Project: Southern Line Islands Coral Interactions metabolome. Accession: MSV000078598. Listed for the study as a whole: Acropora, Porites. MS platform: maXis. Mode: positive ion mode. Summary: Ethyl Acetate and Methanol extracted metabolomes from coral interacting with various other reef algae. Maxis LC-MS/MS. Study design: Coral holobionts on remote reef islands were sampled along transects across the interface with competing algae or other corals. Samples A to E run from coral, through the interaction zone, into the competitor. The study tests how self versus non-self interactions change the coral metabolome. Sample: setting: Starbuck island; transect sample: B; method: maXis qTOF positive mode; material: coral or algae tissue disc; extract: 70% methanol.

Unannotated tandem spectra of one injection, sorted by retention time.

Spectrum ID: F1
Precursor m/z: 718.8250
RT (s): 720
peak;peak_mz;I(rel)
1;137.0644;21.96
2;137.0947;21.96
3;226.9504;52.78
4;242.9237;32.71
5;243.9368;21.50
6;263.1552;21.50
7;279.1105;22.90
8;321.1260;21.50
9;349.2022;24.77
10;362.9260;43.46
11;473.3411;26.17
12;482.5219;21.50
13;539.3475;26.17
14;629.0372;22.42
15;631.8107;29.44
16;715.5707;25.24
17;715.6088;27.10
18;716.4839;24.77
19;716.6080;28.98
20;716.6444;24.30
21;716.8062;25.71
22;718.8204;100.00
END

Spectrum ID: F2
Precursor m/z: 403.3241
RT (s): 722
peak;peak_mz;I(rel)
1;123.1174;60.30
2;158.9583;57.12
3;179.0698;60.30
4;181.0889;58.71
5;222.0782;57.12
6;233.1181;55.54
7;286.1504;87.31
8;305.2107;58.71
9;313.2057;63.47
10;317.2254;63.47
11;319.2435;95.20
12;330.2528;61.88
13;333.2058;63.47
14;334.1634;58.71
15;336.2185;55.54
16;343.2207;72.99
17;346.2073;60.30
18;360.1772;60.30
19;361.2735;100.00
20;365.8997;60.30
21;401.2568;72.99
22;401.2956;88.86
END

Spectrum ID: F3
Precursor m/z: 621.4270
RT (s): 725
peak;peak_mz;I(rel)
1;104.0237;21.85
2;158.9659;22.69
3;194.0901;21.01
4;194.1234;21.85
5;195.1063;21.42
6;226.9534;34.45
7;254.2975;20.17
8;257.1333;21.42
9;282.3183;22.27
10;350.2113;25.63
11;353.2460;20.17
12;379.2534;20.59
13;410.2903;26.46
14;446.4419;20.17
15;520.5889;41.60
16;553.6037;26.05
17;561.3434;20.17
18;576.3865;22.69
19;585.5444;21.42
20;619.3507;27.73
21;619.4056;37.40
22;621.4183;100.00
END

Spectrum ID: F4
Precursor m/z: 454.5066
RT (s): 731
peak;peak_mz;I(rel)
1;97.1049;8.79
2;102.0861;7.91
3;123.1219;7.73
4;137.1064;8.97
5;151.1105;7.91
6;194.1427;8.79
7;199.2228;8.09
8;213.0951;7.73
9;226.2523;15.64
10;228.2440;8.26
11;254.2824;20.21
12;255.2918;12.30
13;256.2706;9.67
14;257.2692;12.13
15;258.2801;7.73
16;319.2245;7.73
17;381.2326;9.14
18;387.2070;10.02
19;436.4845;21.62
20;436.5348;11.77
21;450.9654;8.26
22;452.4813;100.00
END

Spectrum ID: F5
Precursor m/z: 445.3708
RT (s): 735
peak;peak_mz;I(rel)
1;111.0063;40.00
2;123.0378;41.73
3;149.1108;37.39
4;158.9624;50.45
5;175.0395;39.13
6;178.9844;45.21
7;181.1317;55.64
8;264.1342;44.36
9;278.8543;39.13
10;280.1720;43.47
11;284.1907;39.13
12;288.2043;39.13
13;309.1744;41.73
14;345.2190;42.62
15;355.2083;39.13
16;361.2628;42.62
17;387.2827;56.53
18;399.2474;40.88
19;401.3048;38.26
20;443.2458;63.46
21;443.3044;63.46
22;443.3512;100.00
END

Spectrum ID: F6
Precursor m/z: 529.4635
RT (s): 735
peak;peak_mz;I(rel)
1;123.9447;50.54
2;163.1509;63.73
3;165.0862;56.04
4;178.0988;59.32
5;181.0540;51.63
6;226.8940;49.43
7;289.1308;60.41
8;299.2523;59.32
9;309.1593;59.32
10;328.1256;49.43
11;373.2380;65.90
12;416.2536;58.24
13;421.2714;50.54
14;445.3530;50.54
15;459.3254;51.63
16;459.3809;52.75
17;492.4264;66.99
18;525.6107;54.92
19;526.6131;65.90
20;527.3468;53.83
21;527.3808;73.63
22;527.4345;100.00
END

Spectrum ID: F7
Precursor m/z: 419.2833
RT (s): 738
peak;peak_mz;I(rel)
1;127.0347;41.94
2;138.1007;39.29
3;141.0564;46.42
4;155.0675;41.94
5;217.0408;41.08
6;225.0747;41.08
7;235.1277;39.29
8;237.1156;48.21
9;251.1203;65.15
10;263.0838;45.52
11;269.1292;39.29
12;281.1554;43.73
13;287.1170;39.29
14;333.1978;41.08
15;345.2224;53.55
16;349.0381;39.29
17;361.1935;49.10
18;361.2709;100.00
19;383.2396;40.19
20;416.2735;41.94
21;417.2630;79.48
22;417.2962;70.52
END

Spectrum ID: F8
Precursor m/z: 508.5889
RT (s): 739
peak;peak_mz;I(rel)
1;109.1001;22.37
2;112.1163;23.81
3;123.0435;35.71
4;237.1068;23.34
5;240.2740;24.75
6;242.2866;25.72
7;254.2831;62.35
8;261.1476;24.28
9;278.1736;22.37
10;319.2350;21.43
11;323.1479;22.85
12;351.2509;23.81
13;372.1854;23.34
14;379.1716;25.22
15;440.2726;22.37
16;464.5168;55.71
17;480.2555;23.34
18;492.5476;22.85
19;505.3337;100.00
20;505.4073;36.66
21;506.3404;73.32
22;506.3903;23.34
END

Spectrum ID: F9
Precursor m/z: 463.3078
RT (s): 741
peak;peak_mz;I(rel)
1;95.0914;49.35
2;121.0614;35.88
3;123.0425;33.96
4;153.0595;30.76
5;191.8975;35.26
6;193.0824;34.61
7;244.1430;29.48
8;249.9585;32.69
9;299.0620;30.76
10;319.2282;32.05
11;320.1962;28.85
12;335.2025;31.40
13;337.1648;48.70
14;349.2757;33.31
15;373.2809;35.88
16;403.3255;35.26
17;418.3319;28.85
18;443.3085;29.48
19;461.1761;31.40
20;461.2790;100.00
21;461.3272;90.98
22;461.3651;47.44
END

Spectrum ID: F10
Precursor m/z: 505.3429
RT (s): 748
peak;peak_mz;I(rel)
1;99.0818;13.24
2;165.0912;12.25
3;197.0372;11.50
4;197.0735;12.74
5;200.2406;12.50
6;265.1378;11.25
7;284.2938;11.25
8;291.1546;12.50
9;303.1449;12.50
10;337.2225;13.24
11;381.1464;12.74
12;383.1930;11.25
13;385.1865;11.75
14;389.3068;11.50
15;400.8024;11.50
16;489.2601;11.75
17;502.4080;12.50
18;503.2837;31.74
19;503.3175;46.00
20;503.3699;22.25
21;503.4046;20.25
22;505.3353;100.00
END

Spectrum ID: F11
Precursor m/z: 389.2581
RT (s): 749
peak;peak_mz;I(rel)
1;89.9290;45.45
2;93.0702;39.40
3;111.0778;31.06
4;123.0424;35.62
5;134.0981;33.34
6;137.0598;33.34
7;149.0186;62.87
8;177.0869;42.43
9;188.9860;32.57
10;219.0604;30.30
11;223.8526;31.83
12;237.1069;34.11
13;253.8818;35.62
14;271.1415;31.06
15;274.1815;40.91
16;287.1622;40.15
17;329.1688;31.83
18;331.1523;53.81
19;346.2038;34.85
20;363.8621;33.34
21;373.2192;34.11
22;387.2334;100.00
END

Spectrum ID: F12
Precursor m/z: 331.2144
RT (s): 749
peak;peak_mz;I(rel)
1;112.0216;83.33
2;114.0934;83.33
3;129.0665;59.26
4;165.1606;92.55
5;168.1100;62.94
6;189.1338;90.74
7;197.0767;83.33
8;199.0009;53.68
9;203.1155;100.00
10;210.1130;77.75
11;234.1831;42.57
12;241.1480;53.68
13;247.1625;42.57
14;249.1723;35.17
15;257.1492;64.80
16;263.1619;74.07
17;269.2701;53.68
18;280.8091;85.15
19;301.1700;61.08
20;315.1905;66.67
21;329.1833;25.91
END

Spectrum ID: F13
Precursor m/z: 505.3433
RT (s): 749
peak;peak_mz;I(rel)
1;72.0822;8.96
2;125.0997;9.14
3;190.0958;8.96
4;191.0739;8.78
5;193.0795;8.78
6;197.2332;9.50
7;251.1303;10.75
8;264.1637;8.60
9;287.0839;8.78
10;288.1371;10.22
11;309.1702;10.03
12;418.3724;9.32
13;431.3496;8.78
14;445.3322;13.62
15;447.3443;11.29
16;502.3792;13.09
17;502.4275;11.65
18;503.2892;15.05
19;503.3316;27.05
20;503.3697;24.38
21;503.4000;24.73
22;505.3366;100.00
END

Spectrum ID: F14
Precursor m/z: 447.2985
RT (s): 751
peak;peak_mz;I(rel)
1;96.1287;6.66
2;107.9681;12.23
3;149.1038;6.38
4;178.9821;5.98
5;191.0603;6.11
6;193.1098;6.93
7;219.0959;7.34
8;235.1314;5.98
9;251.1198;6.93
10;343.2588;6.25
11;349.2176;6.52
12;359.2503;7.47
13;378.2580;6.93
14;387.2174;6.66
15;387.2470;7.34
16;387.2824;6.11
17;388.3305;7.88
18;445.1881;8.29
19;445.2820;21.88
20;445.3267;27.32
21;445.3646;27.44
22;447.2928;100.00
END

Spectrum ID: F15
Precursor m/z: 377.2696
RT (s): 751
peak;peak_mz;I(rel)
1;109.1044;18.69
2;123.0403;20.09
3;192.0851;18.23
4;202.0307;16.82
5;214.0143;22.90
6;235.1345;28.98
7;237.1040;20.56
8;249.1191;20.09
9;253.0866;19.63
10;261.1383;21.03
11;263.1588;17.29
12;283.0952;18.69
13;289.2147;16.36
14;289.2498;17.29
15;304.1064;19.63
16;317.1620;17.76
17;317.2081;16.82
18;319.1881;19.63
19;319.2079;37.38
20;375.2094;64.01
21;375.2470;100.00
22;375.3218;20.56
END

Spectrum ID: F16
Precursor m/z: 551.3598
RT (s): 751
peak;peak_mz;I(rel)
1;139.0335;15.38
2;240.2743;19.07
3;254.2874;25.76
4;259.1768;17.40
5;268.3000;24.08
6;284.3188;17.05
7;289.1483;18.40
8;311.1438;15.72
9;385.2421;17.05
10;407.1559;15.38
11;419.3120;15.38
12;449.4286;17.72
13;464.5214;20.07
14;481.2686;20.40
15;534.5533;21.07
16;548.3345;16.72
17;548.4152;32.79
18;549.2944;27.76
19;549.3411;32.10
20;549.3979;43.82
21;549.4830;20.07
22;551.3539;100.00
END

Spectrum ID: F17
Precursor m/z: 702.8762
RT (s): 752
peak;peak_mz;I(rel)
1;158.9657;6.92
2;164.1158;5.10
3;226.9517;100.00
4;244.9175;5.10
5;294.9393;11.65
6;317.1719;6.31
7;319.2169;5.22
8;359.2181;5.46
9;362.9296;26.95
10;375.2593;5.34
11;409.2058;5.34
12;476.0206;5.95
13;483.3745;5.34
14;503.3065;5.70
15;567.4514;6.07
16;645.3698;6.31
17;671.9607;6.07
18;683.4632;6.43
19;699.5930;8.98
20;699.6760;10.56
21;700.4698;16.75
22;700.6370;5.22
END

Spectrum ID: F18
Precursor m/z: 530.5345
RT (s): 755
peak;peak_mz;I(rel)
1;150.1237;35.67
2;153.0544;40.89
3;158.9634;100.00
4;195.1035;81.79
5;226.9497;43.49
6;231.1351;35.67
7;235.1344;35.67
8;277.1401;63.49
9;289.1752;47.84
10;291.1552;40.02
11;293.1657;36.54
12;327.3406;36.54
13;377.2791;43.49
14;405.2664;40.89
15;424.3168;37.41
16;443.4002;57.43
17;473.3465;42.61
18;487.2792;69.59
19;495.3154;54.82
20;527.4249;44.36
21;528.3400;43.49
22;528.4489;36.54
END

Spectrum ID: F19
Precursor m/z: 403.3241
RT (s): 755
peak;peak_mz;I(rel)
1;122.0334;28.58
2;169.0429;29.94
3;179.1019;30.61
4;187.1464;37.41
5;193.0793;34.01
6;198.1231;27.88
7;238.1102;27.21
8;249.1221;29.25
9;275.1249;32.65
10;277.1358;29.94
11;291.1586;29.94
12;315.1844;34.71
13;319.1250;29.94
14;331.2048;34.01
15;335.2597;32.65
16;345.2370;31.31
17;359.3432;29.94
18;398.8174;28.58
19;401.2314;28.58
20;401.2672;28.58
21;401.3072;43.54
22;403.3185;100.00
END

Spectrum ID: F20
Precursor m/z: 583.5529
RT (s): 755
peak;peak_mz;I(rel)
1;121.0350;28.81
2;158.9634;29.35
3;171.1064;28.81
4;174.9426;28.81
5;219.1046;27.18
6;226.9508;100.00
7;240.9719;25.55
8;244.9460;25.55
9;254.2860;45.12
10;255.2871;60.34
11;257.3248;25.55
12;261.1832;27.18
13;278.1838;25.55
14;282.3145;88.05
15;283.3246;43.48
16;301.1943;26.09
17;355.1412;27.18
18;492.5474;35.87
19;519.4150;26.09
20;580.3384;41.30
21;581.2946;32.61
22;581.3647;65.77
END

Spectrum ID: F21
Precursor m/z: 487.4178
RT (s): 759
peak;peak_mz;I(rel)
1;158.9683;17.94
2;179.0645;18.80
3;203.1098;19.23
4;237.1130;28.64
5;249.1125;18.37
6;265.1511;19.23
7;273.1491;20.51
8;277.1424;18.37
9;291.1312;20.51
10;312.1729;19.65
11;321.6649;18.37
12;373.2344;21.79
13;402.3025;18.37
14;419.2087;20.94
15;419.3107;18.37
16;427.2817;20.51
17;431.2872;19.23
18;443.2302;18.80
19;450.1836;20.94
20;485.3245;28.64
21;485.3895;49.56
22;487.4130;100.00
END

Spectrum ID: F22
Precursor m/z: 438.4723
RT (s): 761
peak;peak_mz;I(rel)
1;109.1024;38.39
2;121.0658;41.96
3;130.0839;39.30
4;146.9174;39.30
5;186.1880;100.00
6;195.1093;49.09
7;210.0844;36.60
8;229.1998;39.30
9;236.1337;50.00
10;249.1192;44.63
11;251.1306;37.51
12;265.1030;44.63
13;265.1451;35.72
14;279.1941;40.18
15;285.3031;39.30
16;289.2365;44.63
17;307.1342;42.84
18;339.2404;37.51
19;355.3367;43.75
20;372.1707;58.91
21;435.2513;52.67
22;435.3406;46.42
END

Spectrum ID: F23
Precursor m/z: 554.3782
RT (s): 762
peak;peak_mz;I(rel)
1;135.0076;35.21
2;194.0871;25.15
3;197.1492;26.81
4;226.2590;27.37
5;226.9521;100.00
6;227.1250;26.81
7;254.2836;32.40
8;269.3026;27.93
9;317.1757;25.15
10;363.2053;25.15
11;391.2141;25.71
12;412.9104;27.37
13;480.3122;29.05
14;492.5422;41.89
15;493.5554;37.43
16;512.2902;29.05
17;535.5455;26.25
18;551.3562;60.89
19;551.6357;34.64
20;552.0214;32.40
21;552.3526;65.92
22;552.6027;47.49
END

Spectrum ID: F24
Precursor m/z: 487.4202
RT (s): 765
peak;peak_mz;I(rel)
1;123.0429;33.57
2;137.0547;68.55
3;150.9339;33.57
4;158.9653;52.85
5;195.0611;32.85
6;226.9511;34.28
7;236.1417;35.00
8;250.1275;32.85
9;261.1437;47.85
10;275.1993;34.28
11;321.2322;32.15
12;338.0192;35.00
13;349.2031;35.00
14;375.2803;37.15
15;401.3003;46.45
16;415.2747;34.28
17;417.1872;33.57
18;419.3119;36.43
19;471.3501;55.70
20;485.2463;55.70
21;485.3539;100.00
22;485.3976;42.85
END

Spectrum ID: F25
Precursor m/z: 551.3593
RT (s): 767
peak;peak_mz;I(rel)
1;123.0391;34.27
2;195.0976;35.71
3;212.2356;33.58
4;215.0341;37.86
5;218.9157;33.58
6;226.2618;34.27
7;230.2007;38.58
8;234.0122;34.99
9;235.1675;36.42
10;254.2839;57.15
11;255.2915;34.27
12;265.1152;38.58
13;282.3148;100.00
14;452.2167;34.27
15;464.5168;42.14
16;481.2501;42.85
17;493.5421;45.01
18;520.0357;45.01
19;547.8483;41.42
20;549.2421;34.99
21;549.3594;42.85
22;549.4367;42.14
END

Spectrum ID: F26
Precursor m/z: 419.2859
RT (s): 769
peak;peak_mz;I(rel)
1;123.0447;41.97
2;127.0754;63.43
3;135.0587;43.78
4;153.0570;44.67
5;165.0481;47.31
6;169.0481;39.30
7;176.1522;46.42
8;193.0877;47.31
9;222.0695;41.97
10;233.1548;44.67
11;281.1361;41.97
12;314.2021;41.97
13;321.1121;40.20
14;334.0800;44.67
15;347.2527;41.09
16;351.2214;41.09
17;359.2527;69.65
18;366.1704;48.21
19;381.1589;42.86
20;401.2997;40.20
21;417.2539;100.00
22;417.3075;74.13
END

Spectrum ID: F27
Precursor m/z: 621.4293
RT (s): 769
peak;peak_mz;I(rel)
1;123.8740;41.25
2;157.1144;44.44
3;215.1250;71.38
4;226.9522;42.06
5;265.1870;49.20
6;277.1391;35.69
7;282.3156;37.30
8;295.3543;44.44
9;297.3415;40.45
10;319.1108;36.49
11;339.1338;34.92
12;362.9213;39.68
13;495.2358;37.30
14;508.5498;53.95
15;519.3561;38.07
16;520.5788;100.00
17;555.3987;38.07
18;573.3658;41.25
19;580.4792;34.92
20;618.3553;52.38
21;619.3972;80.90
22;619.4465;88.87
END

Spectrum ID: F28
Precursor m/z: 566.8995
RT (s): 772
peak;peak_mz;I(rel)
1;151.0810;7.29
2;158.9639;27.29
3;165.1680;7.15
4;211.0948;7.15
5;226.9511;100.00
6;227.9548;9.94
7;254.2861;8.61
8;282.3163;23.32
9;283.3189;7.42
10;284.2963;20.67
11;294.9312;7.55
12;362.9366;7.68
13;503.2887;8.08
14;510.5606;11.13
15;511.5671;7.81
16;530.5275;10.86
17;563.3169;9.14
18;563.3737;14.97
19;563.5883;9.67
20;564.3839;20.26
21;564.5999;9.14
22;565.3430;10.73
END

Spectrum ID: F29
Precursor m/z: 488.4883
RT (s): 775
peak;peak_mz;I(rel)
1;90.9776;45.09
2;108.0797;43.46
3;121.0612;49.21
4;143.1182;39.34
5;152.8427;44.25
6;158.9624;100.00
7;226.9571;40.99
8;235.1351;39.34
9;236.0965;77.06
10;318.2116;38.53
11;331.1902;42.63
12;335.1865;40.99
13;347.1893;40.17
14;348.2545;38.53
15;374.9859;45.09
16;429.3320;57.37
17;431.3519;56.58
18;455.2738;38.53
19;486.3873;49.21
20;486.4052;48.38
21;486.5130;41.82
22;488.4834;57.37
END

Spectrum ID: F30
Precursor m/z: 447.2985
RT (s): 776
peak;peak_mz;I(rel)
1;90.9800;46.52
2;107.9689;44.52
3;158.9658;48.49
4;173.0645;46.52
5;178.9926;44.52
6;191.1041;43.55
7;280.1723;44.52
8;289.1480;54.43
9;289.1818;49.49
10;291.1516;45.52
11;297.2212;56.43
12;307.1541;45.52
13;347.1931;46.52
14;359.2562;43.55
15;372.1893;49.49
16;389.3080;43.55
17;390.2386;44.52
18;399.2216;75.22
19;445.2432;100.00
20;445.2821;64.31
21;445.3175;72.25
22;445.3863;70.25
END
